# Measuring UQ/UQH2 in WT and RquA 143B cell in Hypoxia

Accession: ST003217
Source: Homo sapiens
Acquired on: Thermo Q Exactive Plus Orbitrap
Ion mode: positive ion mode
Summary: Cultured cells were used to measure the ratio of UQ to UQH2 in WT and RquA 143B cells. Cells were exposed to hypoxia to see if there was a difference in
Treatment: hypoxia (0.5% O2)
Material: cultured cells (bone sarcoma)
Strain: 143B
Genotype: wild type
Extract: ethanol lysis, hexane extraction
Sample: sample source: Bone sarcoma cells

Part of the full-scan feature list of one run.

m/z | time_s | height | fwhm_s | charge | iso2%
748.600 | 1 | 1.1e6 | 1 | - | -
749.597 | 9 | 3.0e5 | 1 | - | -
663.451 | 9 | 2.3e5 | 1 | 1 | -
647.458 | 19 | 2.8e5 | 1 | 1 | -
663.452 | 19 | 6.9e5 | 1 | 1 | 12
701.408 | 19 | 2.5e5 | 1 | - | -
630.621 | 23 | 5.6e5 | 1 | - | -
701.410 | 23 | 3.0e5 | 1 | - | -
632.634 | 23 | 1.8e5 | 1 | - | -
904.591 | 24 | 1.8e5 | 9 | 1 | -
663.452 | 26 | 6.0e5 | 1 | 1 | 11
704.517 | 28 | 2.3e6 | 23 | - | -
705.529 | 28 | 8.5e5 | 21 | - | -
815.705 | 28 | 1.4e6 | 5 | - | -
731.598 | 28 | 4.7e5 | 20 | - | -
777.564 | 28 | 2.4e5 | 21 | - | -
749.614 | 28 | 4.0e5 | 23 | - | -
765.243 | 28 | 4.1e5 | 1 | 1 | 15
694.148 | 28 | 3.8e5 | 1 | 1 | 59
670.724 | 28 | 3.4e5 | 1 | 2 | -
633.153 | 28 | 2.8e5 | 1 | 1 | 22
991.674 | 28 | 2.7e5 | 1 | 1 | 20
951.250 | 28 | 2.5e5 | 1 | 1 | 43
935.614 | 28 | 2.0e5 | 2 | 1 | -
977.691 | 28 | 9.7e5 | 1 | 1 | 16
772.315 | 28 | 8.0e5 | 1 | - | -
794.297 | 28 | 6.9e5 | 1 | 1 | 15
612.608 | 28 | 6.2e5 | 2 | 1 | -
662.209 | 28 | 5.8e5 | 1 | 1 | 15
897.327 | 28 | 3.8e5 | 1 | 1 | -
961.627 | 28 | 3.7e5 | 1 | 1 | -
975.674 | 28 | 3.6e5 | 2 | 1 | -
614.620 | 28 | 2.6e5 | 2 | 1 | 13
949.663 | 28 | 2.5e5 | 2 | 1 | -
773.308 | 28 | 2.2e5 | 1 | - | -
630.621 | 28 | 2.1e5 | 5 | 1 | -
890.256 | 28 | 1.9e5 | 1 | 1 | -
678.156 | 29 | 4.0e5 | 1 | 1 | 47
663.451 | 30 | 5.3e5 | 1 | - | -
809.587 | 30 | 1.8e5 | 3 | - | -
